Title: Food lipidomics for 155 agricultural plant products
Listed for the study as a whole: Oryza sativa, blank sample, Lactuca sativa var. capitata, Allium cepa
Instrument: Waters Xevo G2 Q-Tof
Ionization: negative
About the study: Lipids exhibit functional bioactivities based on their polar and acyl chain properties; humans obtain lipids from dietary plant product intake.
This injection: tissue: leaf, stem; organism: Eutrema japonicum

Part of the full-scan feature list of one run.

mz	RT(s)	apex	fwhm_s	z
769.385	680	4.4e2	2	-
146.965	680	4.2e2	2	-
758.457	680	3.9e2	1	-
219.844	680	3.5e2	2	-
106.043	680	2.1e2	1	-
698.472	680	2.5e2	1	-
144.878	680	5.1e2	1	-
322.716	681	5.3e2	2	-
754.428	681	4.0e2	2	-
324.717	681	2.5e2	2	-
221.841	682	2.3e2	1	-
693.452	682	6.3e2	5	-
148.053	682	1.7e2	3	-
697.494	682	3.6e2	2	-
755.417	682	1.5e2	2	-
197.805	683	4.6e2	1	-
696.467	683	4.8e2	4	-
142.878	683	1.7e2	2	-
130.992	684	2.4e2	3	-
138.019	684	1.7e2	2	-
758.467	684	1.6e2	1	-
320.720	685	4.4e2	5	-
755.424	685	2.2e2	1	-
754.445	685	2.4e2	2	-
692.439	685	4.3e2	3	-
142.881	686	1.9e2	3	-
670.447	686	3.5e2	4	-
199.806	686	3.6e2	2	-
219.845	686	2.9e2	4	-
136.052	686	1.6e2	3	-
692.424	687	3.7e2	3	-
693.439	687	4.0e2	4	-
120.056	688	4.6e2	2	-
320.716	688	4.0e2	2	-
758.453	688	1.4e2	1	-
197.808	689	4.5e2	3	-
299.204	689	5.8e2	4	-
146.966	689	4.8e2	1	-
124.053	689	2.2e2	1	-
671.466	689	4.0e2	4	-
109.039	689	5.3e2	6	-
162.897	689	2.3e2	2	-
138.018	690	1.9e2	2	-
243.899	690	2.4e2	3	-
696.471	690	2.4e2	2	-
201.958	690	1.4e2	2	-
158.897	690	1.9e2	3	-
159.973	690	2.2e2	3	-
146.963	691	3.4e2	1	-
694.450	691	2.2e2	2	-
670.451	691	4.6e2	2	-
142.879	691	4.3e2	2	-
144.880	691	4.0e2	2	-
197.805	691	3.9e2	1	-
123.056	691	2.3e2	1	-
182.834	691	1.6e2	2	-
696.460	691	4.3e2	2	-
318.722	692	2.0e2	3	-
754.438	692	2.4e2	2	-
138.019	692	2.3e2	1	-
146.882	692	1.5e2	2	-
107.025	692	3.1e2	2	-
694.439	692	2.0e2	2	-
139.007	692	1.9e2	5	-
299.198	692	5.0e2	3	-
299.208	693	3.8e2	2	-
130.043	693	3.5e2	2	-
195.813	693	2.6e2	4	-
159.976	693	2.1e2	2	-
776.405	693	1.8e2	2	-
243.952	693	2.6e2	3	-
101.935	693	1.4e2	1	-
219.841	693	6.7e2	3	-
100.938	693	4.2e2	2	-
106.037	693	1.6e2	4	-
299.203	695	4.7e2	2	-
737.427	695	2.5e2	2	-
107.023	695	2.2e2	1	-
157.932	695	2.7e2	3	-
324.717	695	2.4e2	2	-
127.049	695	1.7e2	2	-
344.197	695	1.7e2	2	-
123.053	695	1.4e2	2	-
121.041	696	1.7e2	4	-
146.966	696	3.1e2	4	-
136.050	696	2.4e2	1	-
144.882	696	4.0e2	5	-
286.755	696	2.0e2	3	-
197.805	697	3.4e2	3	-
159.978	697	2.6e2	4	-
231.932	697	2.5e2	2	-
759.432	697	2.1e2	2	-
320.716	697	4.1e2	1	-
754.431	698	3.7e2	3	-
696.478	699	4.4e2	6	-
197.808	699	3.7e2	2	-
219.842	699	2.7e2	2	-
320.711	699	3.1e2	2	-
671.464	699	5.2e2	1	-
142.880	699	2.0e2	5	-
221.847	700	1.7e2	2	-
693.456	700	5.1e2	5	-
146.962	700	4.9e2	2	-
219.847	700	3.4e2	4	-
146.967	701	3.4e2	2	-
101.932	701	3.2e2	2	-
299.201	701	5.7e2	4	-
697.484	701	4.6e2	7	-
694.449	701	2.4e2	1	-
318.721	702	1.6e2	2	-
142.885	702	2.1e2	3	-
670.455	703	4.2e2	5	-
199.807	703	3.6e2	2	-
732.447	703	2.4e2	4	-
243.902	703	1.9e2	4	-
671.475	703	3.8e2	1	-
936.915	703	3.4e2	2	-
776.412	703	2.4e2	2	-
182.836	703	2.0e2	3	-
935.931	703	1.9e2	3	-
299.196	704	4.6e2	2	-
693.441	704	4.3e2	3	1
144.882	704	3.3e2	2	-
692.442	704	5.6e2	5	-
322.713	704	2.7e2	3	-
698.484	705	1.5e2	3	-
697.475	705	4.3e2	2	-
299.208	705	4.2e2	2	-
231.937	705	1.5e2	2	-
754.431	706	3.4e2	2	-
322.711	706	5.2e2	1	-
694.458	706	2.1e2	2	-
146.968	706	2.9e2	1	-
182.833	706	1.8e2	2	-
780.430	707	2.5e2	2	-
197.806	707	2.0e2	3	-
142.881	707	4.5e2	2	-
299.200	707	5.6e2	3	-
137.037	707	1.4e2	2	-
133.042	707	2.1e2	4	-
159.974	707	1.7e2	2	-
756.439	708	2.8e2	3	-
320.709	708	3.0e2	3	-
936.912	708	2.1e2	4	-
694.455	709	3.2e2	2	-
754.421	709	2.3e2	4	-
671.465	709	3.6e2	2	1
670.460	709	3.6e2	4	-
758.478	709	3.0e2	2	-
324.717	709	2.8e2	1	-
755.434	709	2.3e2	3	-
288.749	709	1.7e2	2	-
322.720	710	4.2e2	3	-
697.481	710	3.9e2	4	-
692.447	710	3.0e2	2	-
187.940	710	1.6e2	3	-
698.468	710	2.0e2	2	-
732.428	711	4.3e2	2	-
696.472	711	2.4e2	3	-
320.721	711	3.2e2	3	-
146.966	712	4.0e2	4	-
727.412	712	4.7e2	2	-
694.448	712	4.0e2	3	-
692.429	712	3.2e2	1	-
231.934	712	2.6e2	1	-
695.462	712	6.9e2	6	-
693.442	712	5.2e2	6	-
195.813	712	2.7e2	2	-
148.051	712	2.0e2	1	-
299.198	713	4.6e2	3	-
694.448	713	4.0e2	3	-
221.841	713	2.1e2	1	-
937.542	713	3.3e2	1	-
692.438	713	4.5e2	2	-
732.449	713	2.1e2	3	-
485.281	713	1.4e2	1	-
671.488	714	2.5e2	2	-
754.423	714	2.6e2	5	1
758.465	714	1.6e2	2	-
199.808	714	1.6e2	3	-
219.847	714	3.1e2	3	-
299.202	715	4.9e2	2	-
243.948	715	1.8e2	2	-
692.436	716	5.5e2	2	-
671.467	716	5.2e2	2	-
670.456	716	4.8e2	5	-
324.722	716	2.0e2	2	-
157.930	716	1.5e2	2	-
696.459	716	3.9e2	3	-
197.804	716	4.3e2	2	-
142.883	716	3.3e2	5	-
199.802	716	3.0e2	2	-
494.097	716	2.0e2	3	-
697.470	717	3.6e2	2	-
156.983	717	1.6e2	2	-
187.939	717	2.0e2	2	-
693.451	717	5.7e2	2	-
694.468	717	2.2e2	3	-
109.038	718	5.8e2	4	-
124.053	718	3.6e2	2	-
197.806	718	3.2e2	2	-
134.035	718	2.4e2	2	-
749.408	718	2.4e2	2	-
732.450	718	1.6e2	2	-
692.444	718	3.0e2	2	-
221.838	718	2.4e2	1	-
672.465	718	1.5e2	1	-
101.933	719	1.9e2	2	-
195.814	719	1.9e2	3	-
299.204	720	5.6e2	3	-
697.480	720	2.6e2	2	-
162.894	720	2.3e2	2	-
137.008	720	1.7e2	2	-
692.429	721	4.6e2	2	-
109.041	721	6.7e2	5	-
134.893	721	2.8e2	2	-
144.881	721	3.8e2	2	-
780.460	721	3.1e2	2	-
195.810	721	2.7e2	8	-
320.716	722	4.0e2	3	-
101.935	722	1.9e2	2	-
755.416	722	1.5e2	2	-
146.966	722	4.7e2	6	-
197.811	722	3.1e2	5	-
187.945	722	2.0e2	2	-
159.972	722	2.0e2	1	-
158.972	723	5.7e2	2	-
136.051	723	2.3e2	2	-
694.455	723	2.0e2	3	-
125.037	723	2.6e2	2	-
231.934	723	1.6e2	1	-
670.450	724	6.4e2	4	-
693.448	724	5.1e2	5	-
182.838	724	3.1e2	2	-
221.844	724	2.1e2	3	-
758.457	724	1.8e2	2	-
755.428	724	1.4e2	2	-
696.474	724	5.2e2	4	-
127.050	724	1.9e2	2	-
109.037	725	6.2e2	1	-
144.880	725	3.9e2	2	-
195.813	725	2.7e2	2	-
492.107	725	1.5e2	2	-
146.964	725	3.9e2	4	-
255.826	726	1.6e2	2	-
139.003	726	3.5e2	3	-
288.753	726	1.4e2	3	-
671.469	727	4.1e2	4	-
697.473	727	3.3e2	2	-
780.450	727	2.0e2	2	-
670.446	728	3.9e2	3	-
142.884	728	3.4e2	2	-
181.937	728	1.9e2	2	-
320.715	729	4.6e2	4	-
322.715	729	5.0e2	4	-
299.195	729	3.3e2	5	-
157.930	729	3.2e2	1	-
197.810	729	1.8e2	2	-
318.716	729	4.0e2	1	-
671.465	730	4.0e2	1	-
696.466	730	4.0e2	5	-
485.275	730	2.5e2	2	-
123.057	730	2.5e2	1	-
324.709	730	2.2e2	2	-
697.478	730	1.7e2	3	-
231.933	731	2.4e2	1	-
671.455	731	2.5e2	3	-
146.964	731	4.1e2	4	-
754.429	731	3.2e2	6	-
732.448	731	3.1e2	3	-
142.882	731	3.0e2	1	-
148.052	731	3.0e2	2	-
694.452	731	2.3e2	1	-
759.461	731	1.7e2	2	-
182.836	732	1.6e2	2	-
300.206	732	1.5e2	2	-
197.808	733	4.0e2	4	-
120.052	733	3.3e2	1	-
146.881	733	2.9e2	1	-
758.471	733	1.5e2	2	-
195.813	733	2.9e2	2	-
109.040	734	6.4e2	2	-
318.717	734	2.3e2	2	-
299.204	734	5.0e2	1	-
195.809	734	2.1e2	2	-
139.007	735	1.4e2	3	-
671.456	735	4.4e2	3	1
670.454	735	3.7e2	3	-
197.804	735	3.0e2	2	-
755.428	735	2.2e2	3	-
777.409	735	2.2e2	2	-
162.893	735	2.0e2	2	-
697.473	736	4.9e2	2	-
670.445	736	4.0e2	2	-
324.709	736	3.4e2	1	-
322.717	737	4.6e2	3	-
693.445	737	3.4e2	1	-
187.941	737	2.4e2	3	-
100.936	737	6.7e2	3	-
732.449	737	1.5e2	2	-
101.933	737	1.4e2	3	-
692.436	738	4.9e2	4	-
197.806	738	3.7e2	2	-
320.719	738	3.5e2	2	-
670.448	739	5.4e2	5	-
324.704	739	1.8e2	2	-
146.881	739	1.6e2	1	-
195.808	739	2.5e2	2	-
107.028	739	1.7e2	4	-
671.458	740	4.4e2	1	-
187.947	740	3.1e2	3	-
754.435	740	3.1e2	4	-
727.409	740	1.4e2	3	-
195.813	741	4.0e2	2	-
123.056	741	2.5e2	2	-
758.463	741	2.2e2	2	-
148.054	741	1.5e2	2	-
320.714	741	4.2e2	4	-
219.848	741	2.9e2	4	-
732.431	742	2.8e2	2	-
199.803	742	1.9e2	2	-
265.145	742	1.8e2	4	-
109.044	742	2.6e2	2	-
430.635	742	2.0e2	3	-
142.880	742	2.2e2	3	-
693.442	742	5.9e2	2	-
322.719	743	3.5e2	4	-
221.842	743	2.1e2	3	-
139.007	743	1.7e2	3	-
694.467	743	1.5e2	2	-
134.898	743	3.3e2	2	-
299.199	743	3.3e2	2	1
671.459	743	2.9e2	4	-
485.279	743	2.0e2	1	-
318.717	744	2.2e2	2	-
157.931	744	2.2e2	2	-
124.053	744	1.5e2	2	-
146.965	744	3.5e2	2	-
144.882	744	2.6e2	2	-
693.452	745	4.9e2	6	-
199.807	745	2.0e2	2	-
197.809	745	3.0e2	3	-
756.456	745	1.9e2	2	-
142.887	745	2.2e2	3	-
780.440	745	1.5e2	1	-
286.753	745	1.5e2	4	-
146.884	746	3.8e2	2	-
670.458	747	4.1e2	4	-
299.201	747	3.7e2	1	-
324.715	747	2.5e2	8	-
144.879	747	4.0e2	4	-
106.041	747	1.8e2	3	-
219.847	747	2.9e2	2	-
197.806	748	3.5e2	3	-
320.722	748	3.2e2	3	-
123.054	748	2.4e2	1	-
693.449	748	5.5e2	4	-
299.200	749	4.5e2	2	-
121.038	749	1.5e2	1	-
732.453	749	2.0e2	1	-
124.050	749	1.6e2	2	-
691.439	749	7.0e2	2	-
182.842	749	3.3e2	2	-
142.883	750	5.3e2	2	-
146.966	750	3.1e2	3	-
322.716	750	3.3e2	3	-
199.802	750	1.6e2	4	-
144.880	750	3.5e2	3	-
245.947	750	2.5e2	2	-
430.629	750	2.2e2	1	-
697.486	751	4.3e2	2	-
219.848	751	3.1e2	2	-
201.960	752	2.5e2	2	-
159.976	752	2.0e2	4	-
695.470	752	6.7e2	1	-
199.806	752	1.9e2	2	-
197.812	752	1.9e2	2	-
732.442	752	1.6e2	1	-
671.474	752	4.0e2	3	-
286.758	752	1.9e2	1	-
101.933	753	4.1e2	2	-
195.812	753	3.5e2	1	-
692.436	753	3.9e2	8	-
670.455	754	4.2e2	3	-
123.058	754	2.5e2	2	-
694.445	754	2.2e2	2	-
106.042	755	2.3e2	4	-
698.488	755	1.7e2	2	-
219.844	755	3.1e2	3	-
197.809	755	2.6e2	2	-
109.040	755	5.3e2	6	-
146.966	756	5.0e2	10	-
754.435	756	4.0e2	2	-
299.201	756	3.6e2	1	-
142.884	756	2.8e2	6	-
146.964	756	2.6e2	2	-
182.837	756	1.6e2	2	-
187.941	757	3.1e2	2	-
324.717	757	2.4e2	2	-
727.397	757	1.6e2	3	-
